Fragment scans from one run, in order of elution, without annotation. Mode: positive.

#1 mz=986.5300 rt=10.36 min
1) 146.9789,"28"
2) 226.9216,"5"
3) 226.9523,"10"
4) 577.5153,"6"
5) 599.4963,"16"
6) 600.5005,"15"
7) 723.4885,"30"
8) 724.4960,"18"
9) 725.4787,"6"
10) 782.4501,"12"
11) 782.5697,"100"
12) 783.5673,"45"
13) 784.5535,"8"
14) 808.5721,"9"
15) 850.5215,"5"
16) 858.6071,"6"
17) 983.7288,"10"
18) 984.7145,"11"

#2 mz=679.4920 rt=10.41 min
1) 311.1446,"100"
2) 312.1488,"16"
3) 324.3268,"4"
4) 369.3539,"5"
5) 676.5090,"3"
6) 677.4714,"3"
7) 677.5434,"7"
8) 679.4917,"59"

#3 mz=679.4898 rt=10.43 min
1) 161.1320,"4"
2) 311.1446,"100"
3) 312.1479,"13"
4) 313.1563,"6"
5) 369.3496,"4"
6) 676.5353,"3"
7) 676.5696,"4"
8) 677.4684,"5"
9) 677.5586,"4"
10) 679.4888,"53"

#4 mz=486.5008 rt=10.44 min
1) 109.0633,"2"
2) 135.0003,"2"
3) 157.0800,"1"
4) 158.9586,"2"
5) 370.2321,"2"
6) 413.2726,"3"
7) 470.2738,"3"
8) 483.4696,"1"
9) 484.2859,"1"
10) 484.3731,"2"
11) 484.4349,"2"
12) 484.4799,"8"
13) 486.5016,"100"

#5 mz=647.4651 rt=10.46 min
1) 175.1455,"4"
2) 246.1038,"4"
3) 278.1339,"18"
4) 279.1162,"100"
5) 280.1190,"12"
6) 281.1288,"15"
7) 510.2776,"7"
8) 511.2707,"3"
9) 644.5430,"7"
10) 644.6011,"5"
11) 645.5458,"9"
12) 645.6184,"3"
13) 647.4623,"31"

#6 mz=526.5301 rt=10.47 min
1) 111.0982,"2"
2) 510.4890,"4"
3) 524.5184,"11"
4) 526.5269,"100"

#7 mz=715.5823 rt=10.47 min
1) 184.0715,"18"
2) 279.1229,"7"
3) 331.1934,"11"
4) 349.1381,"6"
5) 349.2031,"20"
6) 349.2305,"27"
7) 350.2353,"15"
8) 351.2118,"8"
9) 369.3262,"7"
10) 369.3561,"12"
11) 510.2778,"19"
12) 644.5276,"17"
13) 645.5410,"6"
14) 712.6075,"8"
15) 713.4514,"7"
16) 713.6034,"23"
17) 713.6653,"12"
18) 715.5895,"100"

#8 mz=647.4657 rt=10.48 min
1) 278.1363,"8"
2) 279.1199,"100"
3) 280.1206,"12"
4) 281.1312,"33"
5) 282.1324,"7"
6) 361.2687,"3"
7) 369.3402,"3"
8) 510.2697,"9"
9) 615.5168,"3"
10) 643.6024,"3"
11) 644.5469,"8"
12) 644.5979,"4"
13) 645.5223,"10"
14) 645.5651,"9"
15) 645.6328,"5"
16) 647.4686,"35"

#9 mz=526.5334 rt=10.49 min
1) 163.1051,"2"
2) 179.1572,"2"
3) 210.0321,"2"
4) 226.9451,"2"
5) 389.2368,"4"
6) 499.4751,"3"
7) 510.4861,"4"
8) 524.5182,"7"
9) 526.5314,"100"

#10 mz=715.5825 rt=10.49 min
1) 184.0746,"19"
2) 209.1114,"10"
3) 279.1185,"9"
4) 331.2077,"9"
5) 335.2206,"8"
6) 349.2299,"32"
7) 350.2390,"12"
8) 369.3418,"9"
9) 425.2766,"9"
10) 510.2539,"8"
11) 644.5353,"20"
12) 645.5268,"13"
13) 712.5721,"12"
14) 713.4552,"15"
15) 713.5325,"9"
16) 713.5865,"23"
17) 713.6535,"19"
18) 715.5848,"100"

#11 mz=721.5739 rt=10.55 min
1) 184.0704,"6"
2) 335.2216,"7"
3) 351.1767,"4"
4) 351.2113,"4"
5) 353.2267,"100"
6) 354.2307,"16"
7) 719.5469,"16"
8) 721.5759,"73"

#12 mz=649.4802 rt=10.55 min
1) 264.2656,"7"
2) 279.1190,"11"
3) 280.1496,"3"
4) 281.0713,"6"
5) 281.1323,"100"
6) 282.1396,"13"
7) 311.2872,"4"
8) 510.2859,"5"
9) 511.2681,"3"
10) 646.5508,"3"
11) 646.6086,"4"
12) 647.3999,"3"
13) 647.4880,"7"
14) 647.5430,"6"
15) 649.4763,"33"

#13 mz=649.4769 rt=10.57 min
1) 264.2512,"6"
2) 264.2647,"8"
3) 279.1212,"13"
4) 281.0775,"10"
5) 281.1348,"100"
6) 281.2956,"6"
7) 282.1346,"10"
8) 283.1483,"12"
9) 510.2743,"12"
10) 615.5713,"5"
11) 646.4662,"7"
12) 646.5372,"7"
13) 646.5824,"6"
14) 646.6080,"8"
15) 647.4448,"17"
16) 647.4995,"7"
17) 647.6108,"6"
18) 649.4794,"44"

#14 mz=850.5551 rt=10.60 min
1) 146.9791,"80"
2) 164.9937,"5"
3) 467.2598,"6"
4) 510.2674,"4"
5) 577.5101,"22"
6) 578.5234,"9"
7) 599.5034,"50"
8) 600.5016,"21"
9) 601.5045,"5"
10) 723.4957,"46"
11) 724.5015,"21"
12) 725.4983,"8"
13) 781.5597,"5"
14) 782.5643,"100"
15) 783.5611,"38"
16) 784.5290,"6"
17) 784.5742,"11"
18) 848.6495,"4"

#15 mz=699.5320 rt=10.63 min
1) 124.9974,"2"
2) 135.1123,"2"
3) 184.0644,"3"
4) 311.2824,"3"
5) 317.2076,"35"
6) 318.2134,"6"
7) 319.2175,"2"
8) 369.3447,"4"
9) 405.3109,"5"
10) 494.2765,"5"
11) 678.6202,"2"
12) 696.5400,"4"
13) 696.5954,"6"
14) 696.6569,"3"
15) 697.4705,"2"
16) 697.4933,"3"
17) 697.6117,"6"
18) 699.5282,"100"

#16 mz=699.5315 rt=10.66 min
1) 158.9592,"8"
2) 184.0722,"7"
3) 261.1158,"7"
4) 311.2943,"6"
5) 317.2094,"30"
6) 318.1839,"6"
7) 333.2142,"6"
8) 339.2866,"6"
9) 494.2897,"12"
10) 495.2868,"7"
11) 616.5586,"11"
12) 629.4520,"5"
13) 630.4493,"6"
14) 696.5209,"6"
15) 696.5864,"22"
16) 697.5937,"11"
17) 697.6333,"12"
18) 699.5311,"100"

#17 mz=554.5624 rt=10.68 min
1) 217.1974,"2"
2) 225.0384,"1"
3) 240.9769,"1"
4) 269.2959,"1"
5) 296.3289,"1"
6) 360.7654,"1"
7) 551.6217,"9"
8) 552.3497,"2"
9) 552.4162,"2"
10) 552.5474,"23"
11) 552.6319,"3"
12) 554.5659,"100"

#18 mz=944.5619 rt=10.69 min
1) 146.9805,"30"
2) 226.9575,"11"
3) 603.5360,"11"
4) 604.5466,"6"
5) 616.5608,"5"
6) 625.5020,"30"
7) 626.5197,"26"
8) 627.5102,"6"
9) 749.5062,"34"
10) 750.5145,"24"
11) 783.5601,"6"
12) 808.5875,"100"
13) 809.5396,"31"
14) 809.5851,"47"
15) 810.5826,"13"
16) 913.6633,"6"
17) 941.7261,"6"
18) 942.7629,"7"

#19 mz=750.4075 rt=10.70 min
1) 184.0719,"5"
2) 616.5621,"12"
3) 709.3794,"100"
4) 710.3799,"43"
5) 711.3805,"50"
6) 712.3804,"15"

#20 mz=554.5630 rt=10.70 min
1) 183.1032,"1"
2) 282.8988,"1"
3) 298.3542,"1"
4) 495.2449,"1"
5) 551.3660,"1"
6) 551.5223,"1"
7) 551.6262,"6"
8) 552.4240,"1"
9) 552.5463,"19"
10) 552.6195,"1"
11) 554.5626,"100"

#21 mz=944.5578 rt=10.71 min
1) 146.9492,"6"
2) 146.9798,"45"
3) 226.9515,"11"
4) 603.5350,"13"
5) 625.5021,"33"
6) 626.4911,"12"
7) 626.5301,"12"
8) 627.5334,"5"
9) 749.5103,"38"
10) 750.4504,"5"
11) 750.5123,"20"
12) 751.4962,"7"
13) 782.5524,"5"
14) 808.5789,"100"
15) 809.5112,"12"
16) 809.5898,"41"
17) 810.5903,"14"
18) 942.7626,"8"

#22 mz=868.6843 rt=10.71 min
1) 146.9537,"4"
2) 146.9814,"9"
3) 226.9510,"6"
4) 246.0242,"4"
5) 372.1613,"3"
6) 577.5082,"3"
7) 588.5417,"4"
8) 625.5002,"4"
9) 749.5172,"4"
10) 756.5456,"5"
11) 782.5646,"5"
12) 808.5571,"8"
13) 808.6108,"5"
14) 809.5784,"4"
15) 864.6374,"4"
16) 866.6146,"7"
17) 866.7203,"8"
18) 868.6808,"100"

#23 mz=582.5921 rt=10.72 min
1) 175.0304,"3"
2) 179.0671,"3"
3) 185.1620,"2"
4) 211.0953,"7"
5) 212.0857,"3"
6) 215.0066,"2"
7) 219.0533,"2"
8) 223.1406,"2"
9) 296.2955,"2"
10) 311.2534,"2"
11) 323.0968,"2"
12) 549.4856,"3"
13) 561.4433,"3"
14) 565.5253,"2"
15) 579.4640,"5"
16) 580.4492,"5"
17) 580.5836,"38"
18) 582.5950,"100"

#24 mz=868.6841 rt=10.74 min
1) 146.9779,"11"
2) 147.9659,"4"
3) 226.9473,"7"
4) 511.2133,"4"
5) 599.5179,"3"
6) 603.5371,"4"
7) 625.4792,"3"
8) 625.5180,"5"
9) 749.4882,"3"
10) 750.4995,"4"
11) 782.5328,"4"
12) 782.5799,"6"
13) 798.5424,"4"
14) 808.5802,"5"
15) 809.6008,"6"
16) 866.6743,"5"
17) 866.7415,"4"
18) 868.6858,"100"

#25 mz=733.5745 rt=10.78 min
1) 184.0726,"100"
2) 185.0725,"5"
3) 351.2529,"37"
4) 352.2528,"7"
5) 365.1949,"9"
6) 668.5903,"3"
7) 730.5281,"3"
8) 730.6221,"3"
9) 731.5957,"4"
10) 733.5757,"94"

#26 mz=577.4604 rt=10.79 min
1) 209.1134,"100"
2) 210.1130,"11"
3) 264.2715,"4"
4) 369.3469,"5"
5) 510.2907,"8"
6) 574.4797,"6"
7) 575.4775,"5"
8) 577.4623,"28"

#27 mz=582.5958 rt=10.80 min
1) 135.0014,"2"
2) 146.0758,"1"
3) 174.0553,"1"
4) 209.1160,"2"
5) 211.0987,"2"
6) 421.2272,"1"
7) 511.2780,"2"
8) 564.5384,"1"
9) 579.4308,"2"
10) 579.4627,"2"
11) 579.5344,"3"
12) 580.3536,"2"
13) 580.4374,"2"
14) 580.5211,"6"
15) 580.5770,"19"
16) 582.5984,"100"

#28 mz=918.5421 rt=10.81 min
1) 146.9811,"77"
2) 226.9508,"8"
3) 577.5079,"13"
4) 578.5180,"6"
5) 599.4915,"31"
6) 600.5018,"15"
7) 723.4888,"34"
8) 724.4840,"20"
9) 780.5565,"5"
10) 782.5669,"100"
11) 783.5728,"46"
12) 784.5712,"18"
13) 850.6823,"14"
14) 851.6768,"8"
15) 915.6409,"6"
16) 915.6932,"5"
17) 916.1868,"6"
18) 916.6750,"5"

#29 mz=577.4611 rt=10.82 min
1) 209.1128,"100"
2) 210.1132,"15"
3) 369.3621,"3"
4) 510.2182,"3"
5) 510.2791,"13"
6) 511.2521,"3"
7) 546.4781,"3"
8) 560.5386,"3"
9) 574.4683,"7"
10) 574.5234,"5"
11) 574.5596,"5"
12) 575.4328,"4"
13) 575.4741,"9"
14) 577.4570,"27"

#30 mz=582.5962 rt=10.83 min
1) 209.1075,"3"
2) 213.1025,"2"
3) 226.9420,"3"
4) 250.9833,"2"
5) 273.1129,"2"
6) 278.2989,"2"
7) 283.2481,"2"
8) 284.2903,"3"
9) 302.1021,"2"
10) 324.2707,"2"
11) 511.2920,"3"
12) 579.4868,"5"
13) 580.4055,"2"
14) 580.4503,"3"
15) 580.5774,"35"
16) 582.5927,"100"

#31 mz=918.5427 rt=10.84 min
1) 146.9802,"63"
2) 577.5079,"15"
3) 599.4945,"39"
4) 600.5001,"19"
5) 723.4875,"43"
6) 724.5043,"14"
7) 782.3810,"6"
8) 782.4630,"10"
9) 782.5629,"100"
10) 783.5652,"44"
11) 784.5703,"8"
12) 850.5463,"6"
13) 850.6577,"9"
14) 850.6936,"13"
15) 851.6747,"6"
16) 915.6448,"7"
17) 915.7223,"6"
18) 916.6660,"6"

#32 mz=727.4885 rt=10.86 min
1) 107.0837,"4"
2) 146.9762,"4"
3) 164.0146,"9"
4) 184.0750,"6"
5) 369.3590,"3"
6) 542.5010,"6"
7) 543.4816,"3"
8) 666.4988,"4"
9) 681.4879,"6"
10) 685.4386,"11"
11) 710.6002,"3"
12) 724.5623,"4"
13) 724.6097,"4"
14) 725.4532,"7"
15) 725.4885,"7"
16) 725.5782,"7"
17) 725.6473,"4"
18) 727.4866,"100"

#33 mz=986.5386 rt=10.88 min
1) 146.9816,"35"
2) 577.5112,"14"
3) 599.4944,"33"
4) 600.5043,"9"
5) 723.4940,"35"
6) 724.5063,"16"
7) 782.4415,"10"
8) 782.5629,"100"
9) 783.5711,"65"
10) 784.5756,"21"
11) 808.5933,"8"
12) 850.5551,"16"
13) 850.5966,"11"
14) 850.6862,"22"
15) 851.6825,"11"
16) 983.7139,"13"
17) 984.6702,"8"
18) 984.7271,"12"

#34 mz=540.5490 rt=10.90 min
1) 134.9988,"2"
2) 158.9634,"1"
3) 257.2650,"1"
4) 270.9722,"1"
5) 329.2334,"1"
6) 538.4456,"2"
7) 538.5333,"8"
8) 540.5472,"100"

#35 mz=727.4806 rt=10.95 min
1) 120.9672,"2"
2) 146.9826,"2"
3) 225.1084,"3"
4) 279.2703,"2"
5) 362.2842,"2"
6) 542.4883,"2"
7) 660.5837,"2"
8) 662.6031,"2"
9) 666.4770,"3"
10) 681.4863,"2"
11) 685.4161,"5"
12) 686.4457,"3"
13) 724.5560,"3"
14) 724.6040,"2"
15) 725.4758,"4"
16) 725.5479,"3"
17) 725.6098,"3"
18) 727.4796,"100"

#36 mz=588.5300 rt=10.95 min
1) 109.0989,"3"
2) 134.9941,"4"
3) 203.1782,"3"
4) 219.1020,"4"
5) 221.1151,"5"
6) 225.0399,"3"
7) 229.0037,"3"
8) 282.2771,"8"
9) 304.2308,"3"
10) 369.3474,"6"
11) 557.5206,"3"
12) 569.5646,"3"
13) 585.4922,"6"
14) 585.5655,"7"
15) 585.6057,"4"
16) 586.4976,"4"
17) 586.5652,"12"
18) 588.5359,"100"

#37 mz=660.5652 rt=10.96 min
1) 109.0990,"23"
2) 135.1134,"16"
3) 147.1136,"17"
4) 149.1278,"19"
5) 161.1275,"37"
6) 175.1460,"29"
7) 215.1804,"19"
8) 219.2061,"10"
9) 225.1085,"46"
10) 231.1831,"10"
11) 292.2201,"24"
12) 369.3465,"42"
13) 370.3574,"15"
14) 593.4564,"23"
15) 657.5594,"15"
16) 658.4819,"13"
17) 658.5653,"24"
18) 660.5697,"100"

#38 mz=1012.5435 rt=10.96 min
1) 146.9807,"43"
2) 226.9545,"9"
3) 603.5253,"7"
4) 604.5068,"7"
5) 625.5153,"17"
6) 749.4168,"11"
7) 749.5060,"38"
8) 750.4999,"25"
9) 751.5286,"8"
10) 782.5270,"9"
11) 782.5738,"8"
12) 783.5356,"7"
13) 783.5856,"7"
14) 808.4166,"8"
15) 808.5863,"100"
16) 809.5848,"79"
17) 810.5865,"15"
18) 876.5682,"12"

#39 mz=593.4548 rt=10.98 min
1) 147.1142,"4"
2) 161.1259,"4"
3) 225.1100,"100"
4) 226.1137,"17"
5) 308.2961,"5"
6) 369.3520,"4"
7) 593.4527,"28"

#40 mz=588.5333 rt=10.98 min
1) 134.9958,"4"
2) 135.1211,"5"
3) 147.1188,"4"
4) 161.1343,"5"
5) 225.1084,"6"
6) 247.2513,"5"
7) 282.2780,"6"
8) 283.2898,"5"
9) 301.1149,"4"
10) 311.3224,"6"
11) 319.0321,"5"
12) 369.3094,"4"
13) 369.3529,"11"
14) 551.4929,"5"
15) 585.5541,"12"
16) 586.5024,"11"
17) 586.5734,"9"
18) 588.5375,"100"

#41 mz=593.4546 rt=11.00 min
1) 135.1125,"4"
2) 225.1085,"100"
3) 226.1081,"10"
4) 261.2503,"3"
5) 310.3217,"3"
6) 326.3128,"7"
7) 369.3480,"5"
8) 590.5210,"5"
9) 591.3997,"3"
10) 591.5257,"7"
11) 593.4526,"24"

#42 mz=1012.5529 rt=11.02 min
1) 146.9805,"18"
2) 311.1042,"7"
3) 599.4905,"6"
4) 603.5221,"7"
5) 625.5338,"15"
6) 626.5006,"10"
7) 749.5059,"26"
8) 750.5208,"12"
9) 751.5378,"7"
10) 782.5723,"10"
11) 783.5802,"6"
12) 808.4839,"15"
13) 808.5878,"100"
14) 809.4766,"7"
15) 809.5703,"39"
16) 810.5283,"6"
17) 810.5932,"11"
18) 876.6010,"6"

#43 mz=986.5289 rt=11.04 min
1) 146.9822,"28"
2) 158.9626,"8"
3) 226.9532,"27"
4) 577.5261,"10"
5) 599.4769,"18"
6) 599.5045,"16"
7) 600.5065,"15"
8) 723.5006,"30"
9) 724.4953,"20"
10) 782.5704,"100"
11) 783.5667,"58"
12) 784.5764,"17"
13) 808.5796,"9"
14) 810.6015,"8"
15) 850.5305,"8"
16) 850.6637,"30"
17) 851.6827,"15"
18) 984.7278,"8"

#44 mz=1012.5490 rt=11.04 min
1) 146.9814,"23"
2) 158.9625,"6"
3) 603.5272,"7"
4) 604.5287,"7"
5) 625.5062,"18"
6) 626.4925,"8"
7) 626.5245,"8"
8) 749.4422,"6"
9) 749.5106,"39"
10) 750.4941,"15"
11) 751.5532,"8"
12) 782.5248,"6"
13) 782.5903,"15"
14) 808.5880,"100"
15) 809.5840,"66"
16) 810.5950,"14"
17) 876.5733,"13"
18) 876.7071,"8"

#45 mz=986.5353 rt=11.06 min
1) 146.9808,"28"
2) 164.9948,"7"
3) 226.9558,"7"
4) 577.5295,"6"
5) 578.5042,"5"
6) 599.5051,"20"
7) 600.5043,"6"
8) 723.4985,"25"
9) 724.5051,"10"
10) 725.5154,"6"
11) 782.5736,"100"
12) 783.5788,"45"
13) 784.5859,"9"
14) 808.5857,"8"
15) 850.5856,"10"
16) 850.6796,"16"
17) 851.7025,"8"
18) 983.7213,"7"

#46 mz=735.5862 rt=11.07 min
1) 184.0730,"100"
2) 185.0744,"8"
3) 351.2435,"13"
4) 732.5602,"3"
5) 732.6204,"3"
6) 733.5898,"10"
7) 735.5837,"32"

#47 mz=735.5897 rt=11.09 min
1) 184.0707,"100"
2) 185.0762,"12"
3) 351.2485,"16"
4) 352.2552,"5"
5) 733.5597,"5"
6) 735.5944,"26"

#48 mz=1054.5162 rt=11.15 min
1) 146.9815,"34"
2) 226.9422,"27"
3) 421.2186,"8"
4) 599.4923,"15"
5) 600.4940,"11"
6) 723.4971,"37"
7) 724.4916,"15"
8) 757.5860,"9"
9) 782.2939,"7"
10) 782.4473,"11"
11) 782.5646,"100"
12) 783.5704,"63"
13) 784.5121,"12"
14) 784.5648,"10"
15) 808.5839,"15"
16) 850.5063,"11"
17) 850.5427,"11"
18) 850.6843,"8"

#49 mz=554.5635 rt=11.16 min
1) 215.9847,"1"
2) 223.0577,"2"
3) 494.2863,"1"
4) 552.5508,"7"
5) 554.5630,"100"

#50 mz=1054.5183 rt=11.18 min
1) 146.9810,"24"
2) 158.9686,"7"
3) 226.9435,"18"
4) 599.4970,"15"
5) 721.4254,"6"
6) 723.4398,"7"
7) 723.4828,"24"
8) 724.5013,"7"
9) 781.5623,"6"
10) 782.4015,"12"
11) 782.5681,"100"
12) 783.5742,"47"
13) 784.4903,"7"
14) 784.5759,"15"
15) 808.5803,"12"
16) 809.5383,"6"
17) 809.5918,"7"
18) 850.6814,"6"

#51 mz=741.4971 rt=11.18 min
1) 97.0586,"6"
2) 146.9777,"23"
3) 164.0111,"9"
4) 167.0535,"7"
5) 184.0740,"28"
6) 307.2114,"8"
7) 369.2103,"7"
8) 370.3504,"6"
9) 535.3786,"7"
10) 603.5262,"8"
11) 641.5298,"6"
12) 681.4686,"9"
13) 737.5021,"7"
14) 738.5795,"10"
15) 738.6371,"9"
16) 739.5779,"8"
17) 739.6188,"10"
18) 741.4999,"100"

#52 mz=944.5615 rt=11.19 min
1) 146.9452,"4"
2) 146.9804,"59"
3) 158.9644,"4"
4) 164.9924,"8"
5) 226.9525,"8"
6) 603.5356,"12"
7) 604.5477,"6"
8) 625.5137,"38"
9) 626.5220,"16"
10) 627.5067,"5"
11) 749.5062,"45"
12) 750.5182,"14"
13) 751.5239,"9"
14) 806.5710,"5"
15) 808.5884,"100"
16) 809.5894,"62"
17) 810.6091,"11"
18) 941.7491,"8"

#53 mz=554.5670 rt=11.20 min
1) 156.9651,"2"
2) 168.1490,"2"
3) 296.3222,"2"
4) 349.2253,"1"
5) 483.2778,"3"
6) 524.4754,"1"
7) 538.5326,"2"
8) 551.6121,"2"
9) 551.6534,"2"
10) 552.3742,"2"
11) 552.5478,"9"
12) 554.5650,"100"

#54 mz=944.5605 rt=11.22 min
1) 146.9810,"84"
2) 164.9911,"9"
3) 226.9514,"7"
4) 465.2412,"7"
5) 603.5351,"14"
6) 625.4155,"8"
7) 625.5172,"42"
8) 626.5070,"17"
9) 749.4224,"10"
10) 749.4979,"49"
11) 750.4630,"11"
12) 750.5178,"19"
13) 751.5086,"12"
14) 808.3419,"7"
15) 808.5775,"100"
16) 809.5884,"51"
17) 810.5521,"9"
18) 810.5980,"16"

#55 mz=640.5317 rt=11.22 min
1) 140.0632,"7"
2) 158.9610,"6"
3) 162.0453,"5"
4) 264.2660,"5"
5) 283.2589,"28"
6) 284.2519,"8"
7) 311.2135,"5"
8) 311.2918,"39"
9) 312.2883,"7"
10) 320.2883,"4"
11) 362.3031,"73"
12) 363.3060,"22"
13) 592.5762,"4"
14) 636.5686,"3"
15) 637.5308,"3"
16) 638.5687,"12"
17) 638.6105,"11"
18) 640.5296,"100"

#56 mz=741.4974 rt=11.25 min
1) 120.9640,"7"
2) 146.9813,"8"
3) 149.1377,"5"
4) 164.0132,"6"
5) 184.0726,"21"
6) 327.2167,"5"
7) 369.3524,"8"
8) 375.1988,"6"
9) 494.2843,"5"
10) 681.4828,"6"
11) 682.4305,"6"
12) 697.4753,"7"
13) 738.4871,"6"
14) 738.6164,"7"
15) 739.4976,"10"
16) 739.5394,"7"
17) 739.6385,"14"
18) 741.4981,"100"

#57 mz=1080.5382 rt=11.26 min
1) 146.9836,"14"
2) 158.9685,"14"
3) 226.9517,"13"
4) 577.4825,"9"
5) 625.5201,"22"
6) 626.5157,"8"
7) 749.5173,"23"
8) 750.5101,"20"
9) 750.5573,"8"
10) 782.5410,"18"
11) 782.5757,"20"
12) 783.5623,"10"
13) 808.4324,"13"
14) 808.5787,"100"
15) 809.4430,"9"
16) 809.5250,"17"
17) 809.5815,"50"
18) 810.5734,"16"

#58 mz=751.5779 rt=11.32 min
1) 146.9785,"38"
2) 161.1348,"10"
3) 164.0053,"10"
4) 184.0734,"66"
5) 195.0944,"20"
6) 315.1834,"13"
7) 333.2034,"18"
8) 365.2266,"32"
9) 369.3571,"10"
10) 383.2437,"100"
11) 384.1976,"14"
12) 384.2397,"20"
13) 571.4816,"13"
14) 695.4579,"12"
15) 733.5775,"12"
16) 749.5032,"13"
17) 749.5734,"29"
18) 749.6099,"28"

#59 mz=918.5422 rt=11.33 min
1) 146.9795,"57"
2) 164.9909,"8"
3) 226.9571,"4"
4) 577.5192,"20"
5) 578.5283,"4"
6) 599.5000,"40"
7) 600.5003,"21"
8) 601.5095,"5"
9) 723.4926,"40"
10) 724.4044,"4"
11) 724.4999,"33"
12) 725.5150,"8"
13) 780.5473,"5"
14) 782.5647,"100"
15) 783.5675,"46"
16) 784.5767,"11"
17) 850.6723,"7"
18) 916.7353,"5"

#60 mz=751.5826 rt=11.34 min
1) 120.9636,"8"
2) 146.9797,"30"
3) 163.9911,"8"
4) 184.0719,"34"
5) 195.0955,"10"
6) 333.1977,"10"
7) 365.2260,"16"
8) 381.2132,"8"
9) 381.2502,"8"
10) 383.2339,"61"
11) 384.2362,"16"
12) 549.4921,"8"
13) 571.4723,"10"
14) 695.4208,"8"
15) 707.4932,"11"
16) 733.6039,"9"
17) 749.5792,"22"
18) 751.5850,"100"

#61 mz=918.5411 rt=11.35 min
1) 146.9783,"73"
2) 577.5242,"16"
3) 578.5311,"6"
4) 599.4185,"8"
5) 599.4991,"37"
6) 600.4808,"9"
7) 600.5117,"15"
8) 601.5110,"8"
9) 723.4166,"15"
10) 723.4845,"50"
11) 724.5031,"19"
12) 782.5681,"100"
13) 783.4120,"5"
14) 783.5717,"42"
15) 784.5439,"10"
16) 850.6740,"5"
17) 915.7159,"6"
18) 916.7125,"6"

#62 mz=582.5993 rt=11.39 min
1) 176.0673,"5"
2) 203.1776,"3"
3) 255.2314,"4"
4) 296.2745,"4"
5) 379.2341,"3"
6) 446.2744,"3"
7) 511.2837,"5"
8) 579.4616,"3"
9) 580.5143,"11"
10) 580.5753,"24"
11) 582.5916,"100"

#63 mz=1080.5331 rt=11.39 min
1) 146.9791,"33"
2) 226.9511,"14"
3) 245.0498,"6"
4) 294.9294,"5"
5) 622.7926,"5"
6) 625.5156,"10"
7) 723.4941,"6"
8) 749.5029,"25"
9) 750.5083,"14"
10) 751.5207,"7"
11) 782.5691,"16"
12) 783.5762,"8"
13) 808.5807,"100"
14) 809.4943,"10"
15) 809.5970,"35"
16) 810.4716,"10"
17) 810.5402,"8"
18) 810.6012,"17"

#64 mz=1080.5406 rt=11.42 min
1) 146.9781,"19"
2) 158.9614,"7"
3) 226.9534,"22"
4) 625.5076,"13"
5) 625.5432,"11"
6) 626.5605,"8"
7) 749.4677,"9"
8) 749.5291,"15"
9) 750.4735,"9"
10) 750.5204,"9"
11) 756.5365,"6"
12) 782.5449,"9"
13) 782.5762,"14"
14) 783.5641,"17"
15) 808.5891,"100"
16) 809.5977,"45"
17) 810.5911,"17"
18) 876.5937,"6"

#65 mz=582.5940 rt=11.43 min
1) 110.0941,"4"
2) 159.9667,"3"
3) 176.0607,"9"
4) 226.1639,"3"
5) 580.3596,"4"
6) 580.5789,"25"
7) 582.5961,"100"

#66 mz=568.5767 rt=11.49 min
1) 158.9637,"3"
2) 226.9462,"4"
3) 566.3098,"1"
4) 566.5620,"29"
5) 568.5774,"100"

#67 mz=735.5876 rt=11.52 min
1) 184.0709,"63"
2) 185.0779,"4"
3) 365.2278,"5"
4) 367.2441,"100"
5) 368.2483,"17"
6) 369.2544,"4"
7) 369.3435,"3"
8) 670.6079,"19"
9) 671.6219,"7"
10) 733.5641,"6"
11) 735.5903,"75"

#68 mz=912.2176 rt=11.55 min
1) 167.0539,"30"
2) 225.0441,"20"
3) 226.9514,"21"
4) 239.0930,"40"
5) 240.0924,"21"
6) 241.0918,"17"
7) 299.0547,"32"
8) 300.0651,"18"
9) 301.0627,"25"
10) 355.0689,"25"
11) 356.0692,"35"
12) 357.0646,"35"
13) 359.0287,"33"
14) 360.0241,"21"
15) 361.0254,"26"
16) 429.0884,"18"
17) 431.0890,"18"
18) 912.2144,"100"

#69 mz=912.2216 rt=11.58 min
1) 167.0521,"21"
2) 225.0384,"18"
3) 226.9497,"18"
4) 227.0400,"14"
5) 239.0945,"32"
6) 240.0954,"24"
7) 299.0597,"31"
8) 300.0606,"18"
9) 301.0583,"20"
10) 355.0686,"31"
11) 356.0683,"26"
12) 357.0630,"37"
13) 359.0230,"26"
14) 360.0291,"22"
15) 361.0251,"22"
16) 430.0868,"18"
17) 431.0841,"26"
18) 912.2219,"100"

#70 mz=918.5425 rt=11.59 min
1) 146.9814,"78"
2) 158.9606,"13"
3) 164.9957,"7"
4) 226.9477,"23"
5) 577.5190,"14"
6) 578.5281,"10"
7) 599.4999,"48"
8) 600.4578,"7"
9) 600.5138,"14"
10) 723.4869,"44"
11) 724.4904,"17"
12) 782.5623,"100"
13) 783.5774,"45"
14) 784.5830,"13"
15) 808.5768,"7"
16) 914.2156,"16"
17) 915.2136,"33"
18) 916.2146,"18"

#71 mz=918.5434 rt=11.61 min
1) 146.9794,"59"
2) 158.9598,"7"
3) 164.9909,"10"
4) 226.9511,"26"
5) 577.5250,"14"
6) 578.5160,"11"
7) 599.4992,"34"
8) 600.5043,"10"
9) 723.4929,"36"
10) 724.4985,"19"
11) 782.4417,"8"
12) 782.5625,"100"
13) 783.5723,"33"
14) 784.5654,"10"
15) 808.5773,"5"
16) 914.2198,"20"
17) 915.2051,"26"
18) 916.2124,"22"

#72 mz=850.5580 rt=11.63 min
1) 146.9805,"84"
2) 158.9642,"11"
3) 164.9904,"8"
4) 226.9507,"10"
5) 577.5167,"29"
6) 578.5242,"12"
7) 599.3793,"5"
8) 599.4996,"60"
9) 600.5021,"24"
10) 644.5920,"4"
11) 723.4924,"62"
12) 724.4941,"22"
13) 725.4979,"4"
14) 782.4423,"8"
15) 782.5670,"100"
16) 783.5732,"50"
17) 784.5056,"5"
18) 784.5786,"13"

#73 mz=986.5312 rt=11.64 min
1) 146.9787,"28"
2) 158.9623,"10"
3) 226.9492,"18"
4) 299.0503,"10"
5) 355.0503,"9"
6) 359.0307,"12"
7) 372.0966,"8"
8) 373.1028,"10"
9) 599.4965,"16"
10) 723.4921,"39"
11) 724.4984,"18"
12) 782.5699,"100"
13) 783.4618,"7"
14) 783.5762,"45"
15) 784.5750,"11"
16) 784.6099,"8"
17) 808.5703,"8"
18) 850.5484,"7"

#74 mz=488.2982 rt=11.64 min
1) 149.0218,"7"
2) 169.0701,"5"
3) 218.1926,"5"
4) 265.0312,"5"
5) 321.1325,"5"
6) 413.2710,"14"
7) 470.2763,"12"
8) 471.2803,"5"
9) 485.4588,"7"
10) 486.2847,"7"
11) 486.4382,"7"
12) 486.5014,"14"
13) 488.3023,"100"

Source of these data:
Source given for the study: animalia
Acquired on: maXis
Preparation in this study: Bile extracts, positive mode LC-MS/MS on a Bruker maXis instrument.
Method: positive mode LC-MS/MS, maXis
Material: bile
Data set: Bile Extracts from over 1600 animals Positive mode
